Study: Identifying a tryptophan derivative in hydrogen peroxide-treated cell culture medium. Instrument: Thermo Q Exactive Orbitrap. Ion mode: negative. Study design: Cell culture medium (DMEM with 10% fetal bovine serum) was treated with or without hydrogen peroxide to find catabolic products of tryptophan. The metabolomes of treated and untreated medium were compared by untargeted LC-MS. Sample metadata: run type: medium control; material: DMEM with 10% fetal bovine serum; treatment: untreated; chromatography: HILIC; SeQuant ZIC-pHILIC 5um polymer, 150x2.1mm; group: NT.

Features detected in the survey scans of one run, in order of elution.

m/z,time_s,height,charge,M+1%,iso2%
107.0557,257,1.1e5,-,-,-
107.0155,257,9.3e4,-,-,-
156.9397,257,8.8e4,-,-,-
93.0179,257,8.2e4,-,-,-
187.0983,257,6.3e4,-,-,-
233.9843,257,5.8e4,-,-,-
206.9321,257,5.5e4,-,-,-
209.0450,257,5.3e4,-,-,-
185.0462,257,5.2e4,-,-,-
131.0604,257,4.5e4,-,-,-
166.0977,257,4.1e4,-,-,-
129.0448,257,4.0e4,-,-,-
119.0478,257,3.9e4,-,-,-
212.0573,257,3.8e4,-,-,-
294.1110,257,3.7e4,-,-,-
211.0813,257,3.2e4,-,-,-
126.0008,257,3.2e4,-,-,-
163.0809,257,3.1e4,-,-,-
189.0411,257,2.6e4,-,-,-
267.1114,257,2.5e4,-,-,-
178.0978,257,2.5e4,-,-,-
273.1107,257,2.5e4,-,-,-
188.0651,257,2.4e4,-,-,-
195.9683,258,1.9e5,1,17,44
132.8668,258,1.6e5,-,-,-
125.8992,258,1.6e5,-,-,-
194.8680,258,1.3e5,-,-,-
214.8324,258,1.2e5,-,-,-
107.9330,258,1.0e5,-,-,-
203.8684,258,1.0e5,-,-,-
205.8666,258,7.7e4,-,-,-
204.9342,258,7.7e4,-,-,-
205.8321,258,7.6e4,-,-,-
203.8338,258,7.5e4,-,-,-
134.8637,258,7.4e4,-,-,-
223.7980,258,7.3e4,-,-,-
127.8962,258,5.6e4,-,-,-
134.8651,258,5.0e4,-,-,-
216.8299,258,4.5e4,-,-,-
130.9302,258,3.8e4,-,-,-
156.0306,258,3.4e4,-,-,-
132.0306,258,3.3e4,-,-,-
186.0666,258,3.2e4,-,-,-
277.0018,258,2.9e4,-,-,-
144.0193,258,2.9e4,-,-,-
169.9909,258,2.7e4,-,-,-
136.0403,258,2.4e4,-,-,-
235.9826,258,2.3e4,-,-,-
212.8343,260,1.4e5,-,-,-
196.8662,260,1.1e5,-,-,-
194.9731,260,4.5e4,-,-,-
83.0377,260,3.4e4,-,-,-
235.9749,260,3.2e4,-,-,-
296.1267,260,3.2e4,-,-,-
159.0555,260,2.6e4,-,-,-
149.0347,260,2.5e4,-,-,-
265.1207,260,2.5e4,-,-,-
107.0151,261,1.4e5,-,-,-
143.0354,261,1.3e5,-,-,-
182.0465,261,9.1e4,-,-,-
221.8001,261,7.3e4,-,-,-
205.1090,261,4.6e4,-,-,-
165.0410,261,4.3e4,-,-,-
254.1159,261,4.2e4,-,-,-
163.9073,261,3.5e4,-,-,-
225.7955,261,3.4e4,-,-,-
162.0856,261,3.4e4,-,-,-
279.1114,261,3.3e4,-,-,-
254.1046,261,3.1e4,-,-,-
271.1314,261,3.0e4,-,-,-
77.0134,261,2.9e4,-,-,-
207.8292,261,2.7e4,-,-,-
236.0939,261,2.7e4,-,-,-
185.0655,261,2.7e4,-,-,-
136.8621,264,3.4e4,-,-,-
147.0747,264,3.1e4,-,-,-
122.0237,265,2.4e4,-,-,-
125.8980,266,1.0e5,-,-,-
178.0502,269,5.6e4,-,-,-
144.0445,270,9.9e4,-,-,-
190.0536,270,9.3e4,-,-,-
162.9020,270,4.8e4,-,-,-
164.8991,270,3.7e4,-,-,-
276.1003,270,2.7e4,-,-,-
281.1158,270,2.5e4,-,-,-
172.0396,273,6.6e4,-,-,-
94.9961,273,3.8e4,-,-,-
162.0552,273,3.3e4,-,-,-
320.8958,273,2.8e4,-,-,-
220.9359,274,2.8e4,-,-,-
235.1701,274,2.6e4,-,-,-
206.1042,278,3.0e4,-,-,-
201.0970,278,2.8e4,-,-,-
188.0652,278,2.6e4,-,-,-
219.0997,278,2.4e4,-,-,-
83.0378,279,2.6e4,-,-,-
153.0408,279,2.3e4,-,-,-
82.0480,279,2.3e4,-,-,-
85.9985,280,3.8e4,-,-,-
122.0362,280,3.5e4,-,-,-
96.0318,280,3.3e4,-,-,-
263.1050,280,3.1e4,-,-,-
242.0795,280,3.1e4,-,-,-
185.0699,280,2.9e4,-,-,-
213.0970,280,2.7e4,-,-,-
231.0884,280,2.4e4,-,-,-
150.0775,280,2.4e4,-,-,-
141.9228,280,2.4e4,-,-,-
208.0624,280,2.3e4,-,-,-
217.1090,281,3.3e4,-,-,-
186.0667,281,2.7e4,-,-,-
293.1761,281,2.7e4,-,-,-
107.0156,286,4.9e4,-,-,-
137.0822,289,3.8e4,-,-,-
207.1385,290,3.1e4,-,-,-
176.0379,295,7.0e4,-,-,-
186.1128,295,5.2e4,-,-,-
146.0271,295,2.7e4,-,-,-
107.0151,298,9.2e4,-,-,-
208.0624,301,2.6e4,-,-,-
325.1846,301,2.4e4,-,-,-
117.0546,302,7.1e4,-,-,-
119.0352,306,6.6e4,-,-,-
206.0463,307,5.3e4,-,-,-
146.9650,307,2.8e4,-,-,-
168.0493,310,5.0e4,-,-,-
146.0602,310,3.8e4,-,-,-
168.9986,310,2.6e4,-,-,-
188.9386,311,8.5e4,-,-,-
106.0204,314,2.2e5,-,-,-
122.9665,314,8.2e4,-,-,-
132.0304,314,2.5e4,-,-,-
123.0302,318,5.8e4,-,-,-
293.1272,318,2.3e4,-,-,-
137.0346,319,1.7e5,-,-,-
107.0554,319,1.1e5,-,-,-
143.0354,319,9.8e4,-,-,-
197.0575,319,6.6e4,-,-,-
232.0838,319,5.4e4,-,-,-
131.0433,319,4.4e4,-,-,-
282.1110,319,4.3e4,-,-,-
111.0382,319,4.0e4,-,-,-
248.9975,319,3.3e4,-,-,-
109.0602,319,3.0e4,-,-,-
83.0376,319,2.9e4,-,-,-
280.1317,319,2.7e4,-,-,-
160.9486,319,2.7e4,-,-,-
227.0682,319,2.4e4,-,-,-
132.0832,319,2.4e4,-,-,-
166.0171,321,1.7e5,-,-,-
93.0178,321,5.8e4,-,-,-
298.9137,321,5.1e4,-,-,-
139.9745,321,2.6e4,-,-,-
228.9315,325,5.7e4,-,-,-
91.0389,325,5.0e4,-,-,-
184.9673,326,3.8e4,-,-,-
164.0345,326,3.3e4,-,-,-
220.1784,326,2.6e4,-,-,-
154.0136,331,9.2e4,-,-,-
93.0179,331,5.1e4,-,-,-
94.9963,331,4.2e4,-,-,-
204.0660,332,1.0e5,-,-,-
143.0353,335,4.3e4,-,-,-
206.0099,335,4.3e4,-,-,-
192.0329,336,1.6e5,-,-,-
339.9834,336,1.5e5,-,-,-
250.9955,336,2.5e4,-,-,-
106.0994,336,2.5e4,-,-,-
162.0222,336,2.4e4,-,-,-
179.0342,340,5.2e4,-,-,-
165.9779,340,3.3e4,-,-,-
196.0400,343,7.0e4,-,-,-
106.0204,347,1.2e5,-,-,-
107.0554,351,3.4e4,-,-,-
242.0127,354,6.2e4,-,-,-
91.0389,354,4.5e4,-,-,-
330.0825,357,2.6e4,-,-,-
153.9935,357,2.6e4,-,-,-
267.0867,358,3.5e4,-,-,-
268.0836,358,2.8e4,-,-,-
266.0895,358,2.5e4,-,-,-
94.9631,359,3.9e4,-,-,-
305.9778,362,6.0e4,-,-,-
262.0673,365,3.4e4,-,-,-
309.9850,365,2.9e4,-,-,-
281.0992,366,1.5e5,-,-,-
303.1100,366,7.9e4,-,-,-
392.0695,366,6.0e4,-,-,-
227.9969,366,3.7e4,-,-,-
322.0773,366,3.1e4,-,-,-
121.0283,367,5.6e4,-,-,-
144.0558,370,2.2e5,1,8,-
213.0890,370,1.8e5,1,12,21
96.0556,370,1.8e5,-,-,-
106.0599,370,1.7e5,-,-,-
161.0461,370,1.7e5,-,-,-
187.0619,370,1.7e5,1,11,-
216.0887,370,1.6e5,-,-,-
162.0776,370,1.6e5,-,-,-
210.0780,370,1.4e5,1,9,-
174.0777,370,1.4e5,-,-,-
212.0937,370,1.2e5,-,-,-
106.0207,370,1.2e5,-,-,-
214.0730,370,1.2e5,-,-,-
119.0604,370,1.2e5,-,-,-
133.0590,370,1.1e5,-,-,-
151.0616,370,1.0e5,-,-,-
211.0733,370,1.0e5,-,-,-
228.0888,370,9.6e4,-,-,-
243.0998,370,9.5e4,-,-,-
133.0397,370,9.4e4,-,-,-
199.0732,370,8.9e4,-,-,-
158.0715,370,8.8e4,-,-,-
146.0350,370,8.8e4,-,-,-
93.0084,370,8.7e4,-,-,-
229.0840,370,8.5e4,-,-,-
230.1044,370,7.9e4,-,-,-
108.0322,370,6.9e4,-,-,-
193.0725,370,6.9e4,-,-,-
252.1002,370,6.6e4,-,-,-
189.0887,370,6.6e4,-,-,-
176.0822,370,6.5e4,-,-,-
255.0999,370,6.4e4,-,-,-
107.0555,370,6.4e4,-,-,-
172.0702,370,5.3e4,-,-,-
119.0353,370,5.2e4,-,-,-
94.9966,370,5.1e4,-,-,-
257.1156,370,5.1e4,-,-,-
205.0726,370,4.9e4,-,-,-
191.0569,370,4.9e4,-,-,-
178.0614,370,4.6e4,-,-,-
107.0157,370,4.6e4,-,-,-
197.0828,370,4.6e4,-,-,-
217.0838,370,4.5e4,-,-,-
122.0713,370,4.3e4,-,-,-
231.0996,370,4.2e4,-,-,-
199.0620,370,4.1e4,-,-,-
240.1001,370,3.9e4,-,-,-
251.1050,370,3.9e4,-,-,-
219.0883,370,3.9e4,-,-,-
269.1158,370,3.7e4,-,-,-
93.0448,370,3.7e4,-,-,-
137.0540,370,3.6e4,-,-,-
220.0836,370,3.5e4,-,-,-
260.1234,370,3.5e4,-,-,-
160.0701,370,3.4e4,-,-,-
179.0931,370,3.4e4,-,-,-
214.1094,370,3.3e4,-,-,-
176.0458,370,3.2e4,-,-,-
232.0837,370,3.2e4,-,-,-
206.0679,370,3.2e4,-,-,-
264.1005,370,3.1e4,-,-,-
126.0298,370,3.1e4,-,-,-
131.0433,370,3.0e4,-,-,-
270.1110,370,3.0e4,-,-,-
146.0813,370,3.0e4,-,-,-
226.0732,370,3.0e4,-,-,-
176.0651,370,2.9e4,-,-,-
120.0431,370,2.8e4,-,-,-
246.0995,370,2.8e4,-,-,-
178.0808,370,2.8e4,-,-,-
170.0716,370,2.8e4,-,-,-
160.0871,370,2.5e4,-,-,-
268.0953,370,2.4e4,-,-,-
163.0697,370,2.4e4,-,-,-
173.0654,370,2.4e4,-,-,-
250.0846,370,2.3e4,-,-,-
240.0852,371,9.5e4,-,-,-
200.0572,371,5.9e4,-,-,-
91.0389,371,5.1e4,-,-,-
278.1159,371,3.0e4,-,-,-
131.0604,371,2.3e4,-,-,-
146.0714,374,2.2e5,-,-,-
202.0729,374,2.1e5,1,9,-
106.0200,374,1.7e5,-,-,-
158.0463,374,1.5e5,-,-,-
165.0773,374,1.5e5,-,-,-
200.0936,374,1.5e5,-,-,-
184.0622,374,1.4e5,-,-,-
116.0244,374,1.4e5,-,-,-
225.0891,374,1.3e5,-,-,-
204.0885,374,1.3e5,-,-,-
160.0620,374,1.3e5,-,-,-
160.0508,374,1.3e5,-,-,-
135.0666,374,1.2e5,-,-,-
201.0776,374,1.1e5,-,-,-
191.0932,374,1.1e5,-,-,-
185.0827,374,1.1e5,-,-,-
188.0571,374,1.1e5,-,-,-
203.0933,374,1.1e5,-,-,-
117.0196,374,1.1e5,-,-,-
183.0669,374,1.0e5,-,-,-
148.0619,374,9.7e4,-,-,-
173.0462,374,9.5e4,-,-,-
135.0554,374,9.4e4,-,-,-
152.0456,374,8.6e4,-,-,-
106.0592,374,8.5e4,-,-,-
156.0558,374,8.2e4,-,-,-
166.0612,374,8.1e4,-,-,-
196.0622,374,7.9e4,-,-,-
188.0935,374,7.8e4,-,-,-
237.0891,374,7.7e4,-,-,-
135.0302,374,7.7e4,-,-,-
239.1048,374,7.5e4,-,-,-
174.0665,374,7.2e4,-,-,-
119.0240,374,6.9e4,-,-,-
176.0570,374,6.9e4,-,-,-
227.1047,374,6.9e4,-,-,-
187.0730,374,6.7e4,-,-,-
155.0354,374,6.6e4,-,-,-
164.0569,374,6.5e4,-,-,-
143.0354,374,6.4e4,-,-,-
120.0193,374,6.4e4,-,-,-
137.0459,374,6.3e4,-,-,-
107.0150,374,6.0e4,-,-,-
201.0888,374,5.9e4,-,-,-
169.0512,374,5.9e4,-,-,-
123.0666,374,5.8e4,-,-,-
142.0401,374,5.8e4,-,-,-
164.0650,374,5.8e4,-,-,-
164.0457,374,5.3e4,-,-,-
182.0465,374,5.3e4,-,-,-
147.0303,374,5.3e4,-,-,-
241.0841,374,4.8e4,-,-,-
242.1045,374,4.8e4,-,-,-
152.0820,374,4.7e4,-,-,-
146.0462,374,4.7e4,-,-,-
187.0812,374,4.6e4,-,-,-
223.0734,374,4.6e4,-,-,-
224.0938,374,4.6e4,-,-,-
170.0465,374,4.5e4,-,-,-
123.0302,374,4.4e4,-,-,-
178.0726,374,4.2e4,-,-,-
109.0508,374,4.1e4,-,-,-
179.0568,374,4.1e4,-,-,-
94.0400,374,3.9e4,-,-,-
149.0823,374,3.9e4,-,-,-
207.0883,374,3.9e4,-,-,-
138.0299,374,3.9e4,-,-,-
197.0575,374,3.7e4,-,-,-
117.0448,374,3.6e4,-,-,-
215.1047,374,3.5e4,-,-,-
151.0503,374,3.4e4,-,-,-
192.0884,374,3.4e4,-,-,-
282.1110,374,3.1e4,-,-,-
226.1095,374,3.1e4,-,-,-
266.1161,374,3.1e4,-,-,-
158.0351,374,3.1e4,-,-,-
174.0414,374,3.0e4,-,-,-
215.0682,374,2.8e4,-,-,-
238.0844,374,2.8e4,-,-,-
187.0984,374,2.8e4,-,-,-
137.0710,374,2.7e4,-,-,-
188.0823,374,2.6e4,-,-,-
217.0726,374,2.5e4,-,-,-
141.0197,374,2.4e4,-,-,-
144.0432,374,2.4e4,-,-,-
218.0680,374,2.4e4,-,-,-
256.0952,374,2.4e4,-,-,-
144.0292,374,2.4e4,-,-,-
89.0135,375,4.3e4,-,-,-
115.0291,375,3.5e4,-,-,-
176.0934,375,2.8e4,-,-,-
123.0190,375,2.5e4,-,-,-
110.9747,376,1.8e5,-,-,-
226.0843,376,2.9e4,-,-,-
235.0721,378,7.5e4,-,-,-
94.9626,378,5.5e4,-,-,-
91.0389,378,4.3e4,-,-,-
130.0499,379,8.9e4,-,-,-
121.0284,379,6.3e4,-,-,-
88.0393,379,3.9e4,-,-,-
297.9727,379,2.6e4,-,-,-
119.1512,379,2.4e4,-,-,-
326.1248,380,6.0e4,-,-,-
156.9541,382,3.4e4,-,-,-
140.9646,382,2.4e4,-,-,-
106.0592,383,1.1e5,-,-,-
131.0469,383,7.1e4,-,-,-
148.0064,383,6.0e4,-,-,-
110.9569,384,2.8e4,-,-,-
181.0169,384,2.5e4,-,-,-
107.0551,389,5.3e4,-,-,-
143.0353,389,4.6e4,-,-,-
112.0505,389,4.1e4,-,-,-
106.0204,390,1.0e5,-,-,-
166.0171,390,7.3e4,-,-,-
156.9422,390,4.1e4,-,-,-
181.0498,391,9.4e4,-,-,-
310.9022,393,4.8e4,-,-,-
292.8916,393,2.9e4,-,-,-
234.9321,393,2.7e4,-,-,-
93.0003,394,1.2e5,-,-,-
143.0353,394,2.6e4,-,-,-
94.9630,396,6.2e4,-,-,-
334.8971,396,3.2e4,-,-,-
256.9193,397,7.9e4,1,18,41
327.0239,399,8.0e4,-,-,-
178.0172,399,2.5e4,-,-,-
298.1062,399,2.4e4,-,-,-
